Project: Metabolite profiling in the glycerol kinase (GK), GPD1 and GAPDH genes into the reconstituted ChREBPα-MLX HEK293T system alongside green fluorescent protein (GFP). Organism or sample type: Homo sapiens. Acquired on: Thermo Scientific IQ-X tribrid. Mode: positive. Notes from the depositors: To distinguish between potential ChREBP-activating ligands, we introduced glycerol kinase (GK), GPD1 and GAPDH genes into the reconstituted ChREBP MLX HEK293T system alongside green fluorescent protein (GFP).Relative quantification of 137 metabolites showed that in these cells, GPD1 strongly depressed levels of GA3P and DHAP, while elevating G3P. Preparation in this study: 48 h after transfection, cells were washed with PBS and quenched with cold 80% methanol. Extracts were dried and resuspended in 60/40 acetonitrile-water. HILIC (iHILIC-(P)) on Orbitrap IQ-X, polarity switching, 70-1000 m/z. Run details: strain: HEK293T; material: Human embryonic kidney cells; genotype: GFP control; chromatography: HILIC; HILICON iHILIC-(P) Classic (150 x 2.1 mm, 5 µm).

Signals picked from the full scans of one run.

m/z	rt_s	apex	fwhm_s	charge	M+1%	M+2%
366.097	615	4.5e4	8	-	-	-
306.077	616	1.7e5	16	-	-	-
161.129	616	7.7e4	20	-	-	-
290.241	616	5.6e4	197	-	-	-
131.082	616	5.1e4	164	-	-	-
279.160	616	4.6e4	299	-	-	-
104.111	616	4.3e4	10	-	-	-
969.194	616	3.9e4	16	-	-	-
969.337	616	3.8e4	14	-	-	-
969.623	616	3.5e4	9	-	-	-
368.042	616	3.5e4	6	-	-	-
199.181	618	4.3e5	358	1	10	-
250.051	618	2.3e5	13	1	8	-
188.116	618	2.3e5	8	2	18	-
168.066	618	1.3e5	174	-	-	-
375.225	618	1.2e5	8	-	-	-
266.056	618	8.6e4	11	-	-	-
310.202	618	8.4e4	164	1	22	-
250.082	618	6.8e4	11	-	-	-
234.077	618	6.5e4	13	-	-	-
195.123	618	6.0e4	308	-	-	-
775.213	618	5.2e4	8	-	-	-
113.071	618	4.6e4	306	-	-	-
151.097	618	4.5e4	180	-	-	-
421.174	618	4.3e4	11	-	-	-
127.087	618	4.0e4	175	-	-	-
156.077	620	1.8e5	11	-	-	-
86.060	620	1.6e5	104	-	-	-
188.176	620	1.5e5	11	-	-	-
95.060	620	1.2e5	47	-	-	-
202.180	620	1.1e5	313	-	-	-
609.939	620	6.9e4	9	-	-	-
306.265	620	6.3e4	167	-	-	-
111.055	620	5.6e4	306	-	-	-
587.970	620	5.5e4	8	-	-	-
189.135	620	4.5e4	8	-	-	-
240.160	620	4.1e4	172	-	-	-
277.095	620	4.0e4	11	-	-	-
969.480	620	3.9e4	17	-	-	-
94.930	620	3.6e4	13	-	-	-
165.114	620	3.6e4	175	-	-	-
144.102	620	3.4e4	13	-	-	-
102.128	621	2.8e5	307	-	-	-
99.055	621	1.9e5	306	-	-	-
190.108	621	1.8e5	77	-	-	-
88.076	621	1.5e5	313	-	-	-
125.071	621	1.4e5	310	-	-	-
251.167	621	1.0e5	24	2	23	-
371.316	621	9.4e4	306	-	-	-
207.124	621	7.1e4	104	-	-	-
121.966	621	7.0e4	356	-	-	-
226.144	621	6.0e4	177	-	-	-
101.107	621	4.6e4	28	-	-	-
123.079	621	3.5e4	175	-	-	-
268.104	623	3.8e5	365	-	-	-
289.238	623	2.5e5	330	-	-	-
208.170	623	1.8e5	313	-	-	-
171.138	623	1.7e5	348	-	-	-
76.076	623	1.4e5	11	-	-	-
212.165	623	1.4e5	304	-	-	-
194.154	623	1.3e5	292	1	17	-
243.027	623	1.2e5	9	-	-	-
279.094	623	1.1e5	189	-	-	-
228.089	623	1.1e5	75	-	-	-
247.167	623	7.2e4	177	-	-	-
788.880	623	6.8e4	6	-	-	-
117.066	623	6.8e4	144	-	-	-
340.020	623	5.2e4	13	-	-	-
209.165	623	4.1e4	44	-	-	-
251.175	623	3.8e4	11	-	-	-
225.016	623	3.4e4	8	-	-	-
416.916	623	3.4e4	5	-	-	-
344.050	624	5.3e4	8	-	-	-
400.971	624	3.8e4	14	-	-	-
334.082	624	3.5e4	77	-	-	-
378.960	626	1.1e5	13	-	-	-
248.077	626	4.6e4	14	-	-	-
702.981	626	4.3e4	11	-	-	-
307.060	626	4.2e4	8	-	-	-
718.956	626	4.0e4	13	-	-	-
362.986	626	3.9e4	13	-	-	-
306.094	628	4.8e5	8	1	11	-
681.000	628	2.0e5	9	1	14	-
263.088	628	1.0e5	8	-	-	-
788.946	628	4.6e4	9	-	-	-
845.298	628	4.0e4	17	-	-	-
505.962	629	6.4e5	8	1	22	16
823.989	629	1.5e5	9	-	-	-
845.959	629	9.0e4	9	1	31	19
522.989	629	4.6e4	9	-	-	-
250.053	629	4.2e4	6	-	-	-
523.973	629	3.9e4	9	-	-	-
845.228	629	3.7e4	14	-	-	-
404.000	629	3.5e4	9	-	-	-
204.033	631	2.4e5	13	1	8	5
186.022	631	2.0e5	13	1	8	-
232.028	631	1.7e5	11	1	8	-
112.051	631	1.1e5	16	-	-	-
521.948	631	3.6e4	11	-	-	-
258.663	632	1.2e5	11	2	32	-
